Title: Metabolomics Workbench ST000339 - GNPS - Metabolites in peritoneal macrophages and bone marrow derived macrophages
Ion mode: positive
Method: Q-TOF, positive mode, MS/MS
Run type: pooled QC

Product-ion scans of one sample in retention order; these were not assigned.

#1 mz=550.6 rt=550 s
57.1 / 18.9
57.1 / 7.2
64.2 / 4.3
103.8 / 4.1
119.3 / 4.6
171.2 / 4.5
178.4 / 4.4
208.0 / 3.8
217.7 / 3.8
244.0 / 4.9
276.1 / 5.2
314.3 / 3.8
380.2 / 3.8
518.3 / 9.9
523.0 / 7.0
531.0 / 3.8
550.6 / 100.0
550.7 / 7.6

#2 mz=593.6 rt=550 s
43.1 / 50.5
89.4 / 15.1
115.5 / 9.3
122.6 / 12.9
142.4 / 9.0
177.1 / 8.9
188.6 / 13.3
233.2 / 14.8
298.2 / 15.5
309.3 / 26.7
310.3 / 100.0
312.8 / 24.8
313.4 / 18.0
330.9 / 30.9
355.2 / 13.1
552.6 / 11.4
593.6 / 74.9
593.7 / 12.4

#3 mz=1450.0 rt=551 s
103.6 / 11.9
140.1 / 4.4
177.7 / 8.0
195.6 / 4.4
241.0 / 4.4
341.8 / 4.7
395.0 / 4.4
402.4 / 4.7
535.7 / 4.5
549.2 / 4.7
599.5 / 100.0
599.7 / 6.1
600.5 / 16.6
601.8 / 4.5
681.6 / 4.4
690.5 / 4.9
773.9 / 4.5
939.3 / 4.4

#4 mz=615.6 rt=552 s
47.8 / 10.7
58.4 / 11.9
82.5 / 11.3
89.1 / 70.3
91.5 / 12.5
119.1 / 37.1
128.6 / 11.2
168.0 / 12.2
226.8 / 11.2
244.0 / 12.1
314.3 / 11.3
352.9 / 11.5
387.6 / 12.6
576.5 / 12.5
604.8 / 11.3
615.4 / 14.1
615.6 / 100.0
615.7 / 11.2

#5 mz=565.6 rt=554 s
52.4 / 19.3
57.1 / 26.8
59.0 / 23.9
59.1 / 15.2
132.9 / 23.6
152.1 / 19.3
216.5 / 15.2
281.3 / 100.0
282.3 / 78.3
299.3 / 22.5
304.6 / 16.2
310.3 / 85.7
327.3 / 22.9
355.3 / 15.4
369.2 / 21.0
397.8 / 15.1
565.6 / 25.8
565.6 / 19.3

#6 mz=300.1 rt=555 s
53.5 / 6.9
77.4 / 5.8
77.5 / 9.3
77.6 / 6.6
78.0 / 47.1
78.1 / 9.3
80.1 / 11.0
82.4 / 6.4
93.1 / 34.3
106.1 / 100.0
119.0 / 14.2
169.5 / 6.4
175.1 / 11.6
176.2 / 7.5
189.4 / 5.9
199.1 / 7.0
212.8 / 7.0
232.9 / 5.8

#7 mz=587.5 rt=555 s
45.4 / 7.7
71.6 / 8.8
79.2 / 7.3
95.0 / 7.1
106.5 / 6.1
151.9 / 15.4
190.0 / 10.4
202.9 / 7.1
230.1 / 8.7
266.3 / 6.8
275.8 / 7.7
382.1 / 6.8
384.5 / 7.7
398.2 / 6.0
435.4 / 8.6
458.9 / 6.6
587.2 / 40.5
587.5 / 100.0

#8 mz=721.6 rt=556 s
59.1 / 26.5
59.1 / 7.4
89.3 / 8.7
125.3 / 8.3
214.2 / 8.0
221.0 / 8.1
229.5 / 10.0
249.1 / 7.8
389.2 / 9.4
397.3 / 46.0
405.1 / 7.8
429.4 / 7.9
440.2 / 9.4
505.8 / 8.3
532.5 / 15.7
617.4 / 10.4
683.8 / 8.0
721.6 / 100.0

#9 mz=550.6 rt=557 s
46.1 / 53.4
85.3 / 5.8
91.9 / 5.8
99.1 / 5.8
117.4 / 8.0
124.1 / 7.1
154.4 / 5.8
158.7 / 6.6
165.7 / 12.5
195.3 / 6.6
260.4 / 6.7
278.9 / 9.4
303.7 / 6.2
370.5 / 6.3
410.5 / 6.6
550.6 / 100.0
550.8 / 7.8
550.9 / 6.8

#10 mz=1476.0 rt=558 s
40.6 / 5.7
75.4 / 5.6
100.3 / 6.3
352.9 / 5.6
358.5 / 5.3
576.7 / 100.0
576.9 / 7.2
576.9 / 5.6
599.5 / 23.9
623.5 / 6.8
625.5 / 10.6
625.5 / 10.5
626.0 / 5.6
651.5 / 5.7
943.0 / 5.6
1132.1 / 5.6
1179.3 / 6.0
1184.4 / 17.2

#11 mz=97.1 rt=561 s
56.1 / 55.8
61.9 / 48.2
66.8 / 38.4
73.8 / 51.5
80.5 / 48.1
83.6 / 68.3
85.5 / 38.4
93.3 / 38.0
97.1 / 100.0
97.1 / 38.4

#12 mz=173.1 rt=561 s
47.6 / 68.7
49.5 / 71.3
52.0 / 100.0
53.8 / 76.6
59.4 / 69.2
61.2 / 90.4
64.4 / 90.2
70.3 / 84.1
70.9 / 69.3
89.3 / 99.3
95.3 / 69.3
100.5 / 75.6
129.1 / 72.5
131.5 / 68.9
139.2 / 89.4

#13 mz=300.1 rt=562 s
45.0 / 100.0
45.1 / 20.2
45.1 / 12.8
62.1 / 36.3
79.1 / 29.7
82.4 / 16.4
90.3 / 34.9
106.1 / 33.1
107.1 / 23.1
111.1 / 22.1
134.0 / 16.8
152.0 / 15.5
156.6 / 13.0
176.1 / 14.4
207.1 / 12.7
252.1 / 28.2
263.2 / 18.6
300.1 / 24.9

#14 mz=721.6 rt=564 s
43.4 / 7.9
45.5 / 6.0
59.1 / 24.3
90.0 / 6.8
126.7 / 6.0
215.6 / 9.7
245.4 / 12.1
347.3 / 9.6
385.6 / 5.9
397.3 / 68.3
398.3 / 9.3
446.5 / 6.1
501.5 / 6.0
594.0 / 7.1
601.6 / 6.0
663.4 / 7.5
721.6 / 100.0
721.8 / 6.0

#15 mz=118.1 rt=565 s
43.5 / 9.9
46.6 / 8.0
47.0 / 10.8
48.1 / 8.1
51.4 / 20.6
57.9 / 8.2
58.1 / 100.0
58.1 / 7.8
58.1 / 8.2
58.5 / 8.9
59.1 / 19.4
68.0 / 12.7
77.3 / 9.2
89.6 / 9.1
92.7 / 8.7
104.1 / 10.5
109.6 / 8.4

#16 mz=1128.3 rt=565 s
73.0 / 54.8
147.1 / 19.8
207.0 / 28.7
221.1 / 52.6
223.1 / 19.3
226.9 / 11.2
281.1 / 38.1
295.1 / 13.3
341.0 / 33.9
355.1 / 50.9
356.1 / 14.3
358.4 / 17.5
429.1 / 100.0
429.1 / 16.3
484.2 / 10.2
546.8 / 11.5
924.6 / 16.9
1128.3 / 16.1

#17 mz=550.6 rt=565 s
43.1 / 3.2
62.7 / 5.0
65.0 / 25.7
99.3 / 4.5
130.9 / 3.5
132.9 / 3.6
178.5 / 3.5
258.9 / 4.1
265.0 / 3.3
288.3 / 3.2
362.1 / 3.5
451.3 / 8.2
476.5 / 3.6
498.2 / 3.5
507.3 / 3.5
550.5 / 3.5
550.6 / 100.0
550.8 / 6.6

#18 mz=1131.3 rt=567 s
156.6 / 25.8
222.1 / 20.3
222.2 / 19.6
282.1 / 100.0
295.1 / 28.2
316.0 / 17.9
341.4 / 17.3
355.1 / 46.7
356.1 / 56.0
357.1 / 31.2
358.1 / 27.2
359.4 / 18.8
430.1 / 95.4
432.1 / 18.3
490.1 / 18.7
505.2 / 18.0
506.1 / 18.0
1131.3 / 64.6

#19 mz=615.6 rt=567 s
58.3 / 9.7
59.8 / 14.3
89.5 / 9.6
133.4 / 8.7
147.8 / 11.2
175.2 / 14.9
177.0 / 11.3
189.0 / 31.6
274.7 / 12.1
316.9 / 9.1
320.1 / 13.3
393.6 / 9.0
418.7 / 8.9
471.4 / 20.9
485.7 / 39.5
572.6 / 8.7
615.4 / 36.3
615.6 / 100.0

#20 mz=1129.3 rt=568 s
66.5 / 25.4
148.1 / 67.0
221.1 / 45.5
281.1 / 38.3
296.1 / 34.3
341.0 / 49.4
342.0 / 28.1
355.1 / 92.5
355.2 / 30.4
357.5 / 24.5
405.4 / 28.1
429.1 / 100.0
503.1 / 42.6
577.1 / 36.7
578.1 / 50.6
994.2 / 44.5
1129.3 / 84.3
1129.7 / 33.9

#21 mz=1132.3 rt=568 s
208.0 / 36.1
209.0 / 51.7
224.1 / 41.7
281.0 / 99.6
283.1 / 19.7
314.0 / 56.8
355.1 / 100.0
356.1 / 27.6
358.1 / 26.5
429.1 / 70.1
430.1 / 55.9
431.1 / 29.9
432.1 / 28.5
437.3 / 25.5
503.1 / 26.5
553.0 / 41.2
706.8 / 19.7
1132.3 / 29.5

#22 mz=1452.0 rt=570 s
56.0 / 5.4
149.9 / 5.5
196.5 / 7.2
307.6 / 6.1
379.6 / 5.5
596.5 / 5.5
598.1 / 5.3
599.5 / 100.0
601.5 / 55.7
601.8 / 5.9
602.5 / 9.3
626.0 / 8.0
879.9 / 5.9
917.4 / 5.5
1013.7 / 6.4
1080.1 / 18.1
1176.9 / 14.3
1177.0 / 7.1

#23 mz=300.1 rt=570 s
55.1 / 17.1
76.6 / 19.7
90.8 / 11.8
93.1 / 79.3
93.2 / 11.8
106.1 / 100.0
106.1 / 12.2
111.1 / 39.7
111.1 / 14.0
159.1 / 12.8
159.9 / 11.4
165.6 / 10.8
173.6 / 10.8
219.0 / 11.1
234.4 / 11.8
253.0 / 10.8
264.7 / 11.9
300.1 / 14.7

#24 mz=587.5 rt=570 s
48.0 / 9.7
78.7 / 10.8
125.1 / 9.9
205.4 / 9.9
207.1 / 16.5
241.7 / 7.5
242.8 / 10.3
246.3 / 6.9
254.0 / 11.6
264.4 / 6.9
318.4 / 10.3
374.3 / 7.4
381.7 / 6.9
391.6 / 9.1
416.9 / 7.5
587.5 / 19.3
587.5 / 100.0
587.7 / 9.8

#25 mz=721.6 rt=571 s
88.5 / 6.4
93.7 / 6.5
120.9 / 9.1
174.2 / 7.7
195.5 / 5.8
238.1 / 8.2
240.3 / 6.0
308.3 / 6.4
397.3 / 69.4
398.7 / 8.2
488.4 / 7.1
528.2 / 6.0
555.2 / 6.5
556.4 / 6.9
573.5 / 6.1
703.4 / 6.1
721.6 / 100.0
721.7 / 25.5

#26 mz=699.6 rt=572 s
57.1 / 8.3
61.0 / 10.8
71.1 / 43.8
73.0 / 20.3
90.2 / 5.2
97.1 / 16.8
105.0 / 100.0
123.0 / 12.5
143.1 / 5.5
182.5 / 5.5
375.3 / 8.5
384.2 / 7.4
429.3 / 13.0
522.1 / 6.6
538.2 / 5.9
543.0 / 5.5
662.2 / 5.5
699.5 / 7.4

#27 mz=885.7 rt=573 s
43.7 / 10.8
54.5 / 10.7
82.8 / 10.2
152.1 / 17.5
166.3 / 12.2
228.4 / 10.8
238.6 / 10.2
294.3 / 12.9
408.0 / 10.7
534.4 / 10.1
541.0 / 15.3
542.5 / 10.1
603.8 / 12.5
739.3 / 10.8
856.1 / 10.8
885.5 / 17.4
885.7 / 100.0
885.9 / 11.5

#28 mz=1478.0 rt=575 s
47.7 / 14.2
86.3 / 18.2
128.5 / 17.6
135.5 / 15.1
296.5 / 11.1
363.5 / 16.0
414.3 / 12.3
478.7 / 15.9
573.3 / 11.1
599.5 / 61.1
600.5 / 23.3
600.5 / 16.8
601.5 / 49.7
603.4 / 16.5
625.5 / 100.0
625.6 / 11.7
627.5 / 24.6
628.6 / 29.6

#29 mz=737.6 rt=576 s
46.9 / 13.1
61.5 / 13.0
79.1 / 14.8
123.8 / 17.9
151.2 / 14.0
193.6 / 13.8
195.6 / 13.0
261.4 / 29.6
271.9 / 15.0
390.3 / 13.8
423.9 / 15.8
443.6 / 12.9
498.6 / 14.2
507.3 / 24.6
542.4 / 18.9
693.0 / 13.0
737.6 / 100.0
737.7 / 21.7

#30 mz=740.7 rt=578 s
44.2 / 13.2
44.4 / 14.9
44.5 / 14.0
204.1 / 16.6
297.5 / 12.3
301.2 / 12.3
309.3 / 100.0
309.3 / 39.4
399.3 / 20.3
439.4 / 25.0
462.9 / 14.5
467.4 / 84.6
489.3 / 14.2
496.2 / 14.9
496.5 / 26.3
496.6 / 12.6
533.2 / 26.3
740.6 / 31.8

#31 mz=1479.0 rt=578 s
99.8 / 13.8
188.0 / 27.8
222.6 / 17.9
390.6 / 15.5
527.1 / 14.2
599.5 / 79.2
600.5 / 24.7
601.5 / 16.5
601.6 / 42.4
602.5 / 45.2
603.5 / 17.9
603.9 / 18.7
625.5 / 100.0
627.5 / 62.8
628.5 / 35.3
628.6 / 13.7
629.5 / 31.0
651.7 / 53.5

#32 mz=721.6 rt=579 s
40.4 / 14.1
49.2 / 18.0
80.5 / 11.0
150.2 / 16.1
155.7 / 11.0
156.6 / 11.0
165.5 / 25.1
219.9 / 11.1
256.7 / 11.0
258.1 / 12.6
347.3 / 13.4
397.3 / 100.0
397.4 / 13.7
400.5 / 15.5
444.1 / 25.5
553.4 / 11.2
721.6 / 75.9
721.7 / 17.7

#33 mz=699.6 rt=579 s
44.0 / 21.5
57.1 / 55.6
71.1 / 20.6
85.1 / 72.7
89.0 / 64.5
105.0 / 100.0
107.0 / 41.0
111.1 / 54.6
123.0 / 19.8
146.5 / 29.4
237.1 / 31.2
270.3 / 20.0
317.6 / 17.8
391.4 / 23.6
429.3 / 93.2
539.1 / 34.7
699.6 / 17.6
699.7 / 46.6

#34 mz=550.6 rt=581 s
52.1 / 4.7
65.3 / 13.6
76.5 / 4.4
131.4 / 3.5
167.9 / 4.1
182.9 / 3.5
255.5 / 3.8
335.8 / 3.8
346.1 / 5.1
356.3 / 4.1
392.3 / 11.7
452.6 / 3.8
465.6 / 4.1
524.2 / 3.8
535.5 / 5.0
550.6 / 100.0
550.7 / 10.7
550.8 / 10.5

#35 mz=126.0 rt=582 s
40.4 / 51.8
48.0 / 100.0
81.4 / 60.4
108.0 / 51.3
114.7 / 52.1
120.7 / 59.5

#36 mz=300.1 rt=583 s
43.1 / 65.8
43.1 / 22.1
43.5 / 12.1
55.4 / 11.5
78.4 / 11.7
80.1 / 15.7
84.7 / 11.7
93.1 / 73.2
93.1 / 24.0
106.1 / 79.5
109.0 / 100.0
132.2 / 19.9
180.0 / 13.2
190.6 / 12.5
265.6 / 14.6
280.0 / 14.6
300.1 / 25.1
300.2 / 11.8

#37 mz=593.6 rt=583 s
44.3 / 7.6
61.8 / 7.3
70.6 / 8.8
78.1 / 10.4
90.6 / 10.2
139.6 / 7.6
229.5 / 7.3
282.9 / 9.8
309.3 / 34.8
310.3 / 60.8
310.4 / 9.6
327.3 / 19.0
343.6 / 8.3
376.7 / 7.6
427.6 / 7.7
489.5 / 13.4
593.5 / 100.0
593.6 / 9.5

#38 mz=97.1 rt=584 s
46.4 / 10.4
49.8 / 10.8
53.7 / 10.8
55.4 / 9.4
68.5 / 9.5
73.0 / 11.2
78.7 / 10.2
88.4 / 100.0
88.4 / 11.6

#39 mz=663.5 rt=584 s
60.8 / 18.0
79.4 / 36.7
108.8 / 15.1
134.8 / 16.1
153.8 / 12.3
340.0 / 12.3
358.7 / 16.0
423.2 / 15.3
439.2 / 14.6
491.2 / 31.4
493.1 / 13.2
495.3 / 49.1
551.3 / 100.0
560.6 / 12.6
607.4 / 86.3
622.6 / 13.1
663.5 / 14.4
663.6 / 12.4

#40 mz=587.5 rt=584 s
40.3 / 11.9
67.1 / 12.1
99.9 / 13.1
142.6 / 13.0
177.2 / 23.9
227.8 / 11.9
306.7 / 12.0
310.0 / 16.3
311.9 / 12.0
333.3 / 13.9
364.2 / 12.3
386.3 / 12.1
411.9 / 13.2
435.3 / 48.0
527.8 / 13.2
560.8 / 43.9
587.6 / 100.0
587.7 / 15.5

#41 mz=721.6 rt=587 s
54.3 / 5.9
59.1 / 26.4
63.5 / 14.5
75.0 / 5.9
83.0 / 5.9
97.1 / 20.7
105.9 / 7.5
127.6 / 12.1
190.8 / 7.2
195.8 / 7.5
204.7 / 5.9
250.1 / 6.0
334.5 / 7.3
397.3 / 62.5
397.4 / 8.1
412.9 / 5.9
439.4 / 6.7
721.6 / 100.0

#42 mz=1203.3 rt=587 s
148.1 / 17.7
208.0 / 21.3
221.1 / 61.8
281.0 / 100.0
282.1 / 18.3
295.1 / 46.7
295.1 / 19.6
341.0 / 67.6
342.0 / 60.4
355.1 / 76.5
356.1 / 20.4
370.1 / 16.6
429.1 / 87.0
429.2 / 17.4
503.1 / 20.4
504.1 / 17.5
578.1 / 30.1
619.1 / 24.8

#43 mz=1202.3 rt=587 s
66.1 / 12.1
147.1 / 13.7
221.1 / 43.1
221.1 / 10.5
271.3 / 18.3
281.0 / 34.7
295.1 / 28.8
341.0 / 11.5
355.1 / 78.1
355.1 / 21.8
356.1 / 11.6
369.1 / 13.7
369.1 / 13.5
415.0 / 31.3
429.1 / 100.0
503.1 / 58.2
577.1 / 19.2
577.2 / 10.4

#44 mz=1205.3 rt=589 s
147.1 / 14.2
207.0 / 16.5
221.1 / 57.6
282.0 / 19.0
296.1 / 11.3
355.1 / 24.9
356.1 / 24.2
357.1 / 60.1
358.1 / 12.1
429.1 / 50.7
431.1 / 15.4
503.1 / 16.3
503.1 / 12.1
504.1 / 12.7
652.2 / 11.2
725.2 / 14.2
973.1 / 12.6
1189.2 / 100.0

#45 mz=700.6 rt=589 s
53.4 / 9.6
55.0 / 14.5
57.2 / 11.2
85.1 / 32.3
101.0 / 21.5
105.0 / 45.4
115.0 / 40.2
125.1 / 24.1
143.0 / 100.0
143.0 / 28.4
200.6 / 11.1
375.3 / 28.7
413.3 / 53.7
413.5 / 13.5
673.4 / 12.0
700.4 / 11.0
700.5 / 9.7
700.7 / 16.7

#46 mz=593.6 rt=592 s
46.4 / 10.1
57.1 / 11.8
90.1 / 13.2
182.0 / 10.7
191.4 / 17.7
209.5 / 10.4
309.3 / 17.2
310.3 / 100.0
310.4 / 10.6
311.3 / 18.7
311.4 / 9.9
327.3 / 39.7
355.3 / 9.9
369.7 / 29.2
394.3 / 15.4
553.3 / 13.1
593.6 / 33.5
593.6 / 10.0

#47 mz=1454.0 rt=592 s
130.5 / 7.7
167.2 / 8.5
208.9 / 6.8
227.7 / 7.7
276.6 / 10.9
377.6 / 16.5
549.5 / 6.7
594.3 / 8.2
600.5 / 15.9
601.5 / 100.0
601.6 / 14.9
602.5 / 28.6
603.5 / 8.2
604.1 / 8.7
604.7 / 6.7
627.6 / 12.1
649.1 / 12.0
911.1 / 15.4

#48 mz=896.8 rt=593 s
95.1 / 39.2
108.6 / 9.6
147.6 / 15.7
151.1 / 26.3
231.7 / 9.6
271.2 / 28.1
287.5 / 15.5
307.0 / 11.0
337.3 / 16.0
533.1 / 8.9
594.7 / 9.6
597.5 / 14.6
599.5 / 100.0
599.9 / 13.6
692.8 / 14.7
812.5 / 10.3
878.3 / 9.0
879.8 / 42.3

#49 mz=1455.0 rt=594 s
41.0 / 12.7
52.9 / 12.0
95.6 / 20.9
147.1 / 11.0
154.9 / 11.9
284.1 / 25.2
289.8 / 12.3
388.9 / 17.4
601.5 / 100.0
601.6 / 13.8
602.5 / 14.6
602.5 / 38.9
603.3 / 13.1
603.5 / 19.3
603.8 / 15.1
604.5 / 19.9
819.5 / 13.8
829.3 / 11.0

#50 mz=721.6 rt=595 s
59.1 / 8.4
75.2 / 6.6
95.1 / 7.2
250.0 / 8.8
250.3 / 4.6
347.3 / 13.4
349.0 / 6.2
353.3 / 4.6
361.6 / 4.7
397.3 / 35.0
398.3 / 4.6
434.7 / 4.5
492.7 / 6.2
546.1 / 5.2
711.0 / 4.3
721.6 / 100.0
721.7 / 16.6
721.7 / 5.7

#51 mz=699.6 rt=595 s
71.1 / 27.8
73.0 / 20.3
80.0 / 7.1
85.1 / 22.0
97.1 / 8.7
105.0 / 40.5
123.0 / 10.1
148.4 / 100.0
148.5 / 11.3
148.5 / 7.7
195.0 / 10.9
210.1 / 9.4
232.4 / 8.3
357.3 / 9.4
577.4 / 8.6
658.6 / 7.3
699.6 / 9.7
699.7 / 7.0

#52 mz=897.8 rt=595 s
77.4 / 17.1
88.5 / 10.5
166.6 / 9.8
185.5 / 11.2
246.9 / 11.3
260.1 / 15.2
265.6 / 12.9
313.0 / 9.8
399.0 / 10.4
445.6 / 9.9
470.7 / 25.7
599.5 / 19.0
600.5 / 100.0
602.6 / 15.2
669.8 / 10.6
739.0 / 10.8
866.5 / 11.2
897.7 / 27.3

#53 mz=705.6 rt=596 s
63.7 / 9.4
74.4 / 10.8
75.0 / 11.4
84.1 / 12.2
113.1 / 22.3
143.2 / 9.4
158.8 / 12.8
200.0 / 9.4
208.8 / 9.5
272.2 / 13.4
280.8 / 9.6
289.4 / 9.4
290.5 / 9.5
385.5 / 9.4
448.6 / 9.4
502.2 / 9.5
705.6 / 100.0
705.7 / 19.7

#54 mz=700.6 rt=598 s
42.8 / 26.1
71.1 / 14.7
73.0 / 18.2
73.0 / 29.3
97.1 / 41.1
105.0 / 36.5
105.4 / 18.4
111.1 / 100.0
111.2 / 21.8
114.1 / 24.9
143.0 / 58.1
211.7 / 13.6
257.4 / 14.6
424.5 / 12.7
431.3 / 36.4
563.3 / 24.5
700.6 / 35.0
700.7 / 29.3

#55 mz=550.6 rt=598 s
43.1 / 9.3
44.5 / 14.4
75.5 / 7.7
113.4 / 8.6
113.6 / 8.8
121.2 / 8.0
133.1 / 29.0
133.1 / 9.8
142.7 / 19.6
153.3 / 9.2
209.6 / 8.5
317.0 / 8.1
348.6 / 8.5
398.3 / 7.9
550.4 / 34.8
550.6 / 25.7
550.6 / 100.0
550.8 / 15.5

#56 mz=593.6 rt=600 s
42.2 / 10.8
51.7 / 12.5
78.9 / 11.6
92.3 / 25.6
98.7 / 12.2
113.1 / 30.7
158.7 / 11.9
161.4 / 28.6
167.0 / 11.3
179.6 / 18.7
309.3 / 22.4
310.3 / 100.0
310.4 / 14.9
327.3 / 11.0
471.5 / 14.8
566.6 / 11.5
593.3 / 24.4
593.6 / 32.1

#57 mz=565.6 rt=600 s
48.3 / 15.1
144.0 / 14.6
168.8 / 12.4
235.9 / 13.0
281.3 / 77.5
281.4 / 18.2
281.4 / 16.8
282.3 / 100.0
299.3 / 36.5
299.4 / 14.9
310.3 / 45.1
329.2 / 30.1
374.1 / 12.0
450.1 / 12.1
466.3 / 20.1
491.6 / 12.2
565.4 / 25.5
565.5 / 19.1

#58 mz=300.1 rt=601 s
45.0 / 27.7
67.0 / 44.1
69.1 / 17.8
78.8 / 9.9
88.4 / 12.9
93.6 / 18.5
106.1 / 100.0
106.1 / 34.4
165.0 / 13.0
167.1 / 12.1
174.4 / 10.5
251.0 / 27.9
252.1 / 14.5
267.2 / 18.9
283.0 / 10.3
288.9 / 15.8
296.4 / 21.0
300.2 / 14.1

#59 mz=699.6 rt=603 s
43.1 / 14.9
56.6 / 20.3
57.1 / 22.3
71.1 / 24.0
97.1 / 13.7
105.0 / 100.0
105.1 / 20.1
127.1 / 55.8
127.2 / 17.0
143.0 / 25.0
207.1 / 13.0
207.6 / 19.1
301.2 / 11.5
330.4 / 12.9
371.1 / 13.0
429.3 / 15.5
682.7 / 12.7
699.6 / 20.5

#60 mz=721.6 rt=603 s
41.8 / 12.7
51.1 / 8.4
59.1 / 26.9
59.1 / 29.9
103.7 / 11.4
154.4 / 8.9
262.9 / 29.8
306.1 / 14.3
370.5 / 9.3
397.3 / 80.4
562.5 / 18.0
565.4 / 14.3
595.7 / 8.4
649.3 / 9.0
660.1 / 15.0
675.4 / 8.3
721.6 / 100.0
721.7 / 21.0

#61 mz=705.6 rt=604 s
53.7 / 15.7
54.4 / 12.0
63.3 / 11.8
97.2 / 12.0
114.4 / 11.3
184.1 / 24.0
189.6 / 12.1
299.7 / 20.3
304.8 / 14.8
350.8 / 15.7
406.4 / 12.1
477.4 / 14.8
566.9 / 11.8
626.6 / 15.1
661.6 / 21.0
705.6 / 100.0
705.6 / 58.3
705.7 / 17.5

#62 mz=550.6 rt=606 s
47.1 / 4.5
74.3 / 10.7
147.0 / 6.3
173.8 / 6.1
220.9 / 17.4
288.9 / 4.8
302.3 / 4.5
308.5 / 4.5
309.3 / 4.9
318.5 / 4.5
445.3 / 5.3
448.8 / 5.0
504.8 / 5.2
546.7 / 4.9
547.9 / 13.1
548.0 / 5.6
550.2 / 4.9
550.6 / 100.0

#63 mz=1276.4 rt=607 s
57.9 / 11.2
59.7 / 13.9
59.7 / 11.2
221.1 / 15.2
281.0 / 24.5
282.1 / 33.1
295.1 / 22.1
341.0 / 19.4
355.1 / 100.0
355.1 / 18.1
355.2 / 12.6
415.0 / 31.8
419.8 / 11.1
429.1 / 90.0
577.1 / 11.5
628.8 / 11.8
752.6 / 14.6
856.8 / 12.6

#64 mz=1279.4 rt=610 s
147.1 / 35.3
207.0 / 21.1
223.1 / 21.1
281.0 / 29.7
282.1 / 43.1
283.0 / 30.3
296.1 / 33.7
355.1 / 56.4
356.1 / 100.0
370.2 / 17.2
429.1 / 54.8
430.1 / 56.2
431.1 / 18.2
503.1 / 20.8
504.1 / 20.3
505.1 / 35.5
577.1 / 30.9
1056.4 / 25.4

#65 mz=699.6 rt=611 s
57.1 / 100.0
71.1 / 17.7
83.1 / 47.6
97.1 / 60.4
99.1 / 49.3
105.0 / 50.4
111.1 / 43.2
111.1 / 17.8
114.0 / 19.6
148.8 / 18.5
269.3 / 38.1
325.3 / 33.2
345.1 / 48.3
429.3 / 42.1
521.5 / 35.4
558.2 / 19.8
699.6 / 39.8
699.6 / 62.1

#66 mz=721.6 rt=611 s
41.3 / 9.7
60.0 / 23.8
115.2 / 10.2
170.0 / 30.2
175.1 / 11.8
208.1 / 9.6
216.5 / 8.9
232.2 / 11.2
256.1 / 12.5
289.9 / 22.3
347.3 / 15.6
397.3 / 100.0
447.5 / 10.2
479.4 / 15.5
598.6 / 9.5
606.6 / 11.7
633.2 / 9.0
721.6 / 60.5

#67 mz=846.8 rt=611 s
95.1 / 37.8
179.9 / 11.1
237.2 / 31.9
285.2 / 15.1
293.3 / 16.5
339.5 / 11.9
547.5 / 98.6
549.0 / 16.8
549.5 / 100.0
550.5 / 14.3
573.5 / 43.0
575.5 / 75.9
601.5 / 20.5
601.6 / 21.8
603.5 / 27.0
703.2 / 16.1
788.6 / 16.1
829.7 / 12.7

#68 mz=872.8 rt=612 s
59.1 / 24.8
95.1 / 11.6
119.1 / 37.8
133.3 / 16.3
160.0 / 13.9
170.3 / 14.1
175.9 / 13.9
394.3 / 21.2
434.1 / 24.1
573.5 / 100.0
573.6 / 28.6
575.5 / 83.7
599.5 / 12.2
601.5 / 76.7
601.6 / 19.4
604.6 / 11.3
646.2 / 14.4
855.7 / 19.5

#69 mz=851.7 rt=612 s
47.8 / 6.7
138.5 / 9.4
151.5 / 12.1
160.9 / 7.3
183.0 / 8.5
264.0 / 7.7
288.6 / 8.3
336.2 / 8.8
339.8 / 7.7
446.8 / 7.2
571.5 / 16.1
588.3 / 11.1
626.9 / 11.9
644.2 / 9.1
657.0 / 6.6
834.2 / 7.2
851.7 / 100.0
851.8 / 18.5

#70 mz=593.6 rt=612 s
127.3 / 11.9
171.9 / 15.0
184.4 / 20.1
191.1 / 17.5
254.6 / 11.0
299.3 / 11.8
309.4 / 13.4
310.3 / 79.1
310.8 / 16.6
311.3 / 11.9
327.3 / 100.0
329.4 / 23.5
342.0 / 11.0
447.6 / 18.7
567.0 / 13.5
593.5 / 18.3
593.6 / 44.1
593.7 / 18.8

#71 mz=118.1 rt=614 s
46.7 / 13.6
47.5 / 14.7
47.8 / 13.4
58.1 / 100.0
63.4 / 13.8
64.6 / 16.9
68.5 / 11.7
79.7 / 12.3
93.5 / 12.1
109.8 / 11.7

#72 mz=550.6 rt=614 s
46.0 / 16.2
57.1 / 25.9
73.3 / 4.5
97.7 / 4.5
118.2 / 4.9
122.9 / 8.2
232.8 / 6.6
242.8 / 5.3
253.9 / 4.8
255.7 / 4.1
272.4 / 4.2
317.1 / 11.3
332.0 / 4.9
351.9 / 4.5
432.5 / 4.5
550.5 / 14.7
550.6 / 100.0
550.9 / 6.7

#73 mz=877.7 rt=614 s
44.8 / 4.5
66.1 / 5.1
89.4 / 4.1
136.8 / 7.6
236.1 / 8.9
384.2 / 7.4
520.7 / 4.0
534.1 / 6.1
543.1 / 4.0
558.3 / 5.7
575.6 / 4.6
578.5 / 10.5
621.5 / 6.1
677.6 / 5.1
774.0 / 4.2
877.7 / 100.0
877.9 / 9.6
878.0 / 4.8

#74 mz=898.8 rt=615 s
55.9 / 6.5
67.1 / 12.4
135.1 / 9.9
163.2 / 9.2
234.0 / 6.6
239.9 / 6.9
291.2 / 8.2
312.6 / 9.6
337.3 / 23.7
481.4 / 18.3
599.5 / 65.4
601.5 / 100.0
601.6 / 11.5
602.5 / 6.3
863.8 / 6.6
881.7 / 12.4
881.8 / 10.1
898.8 / 21.9
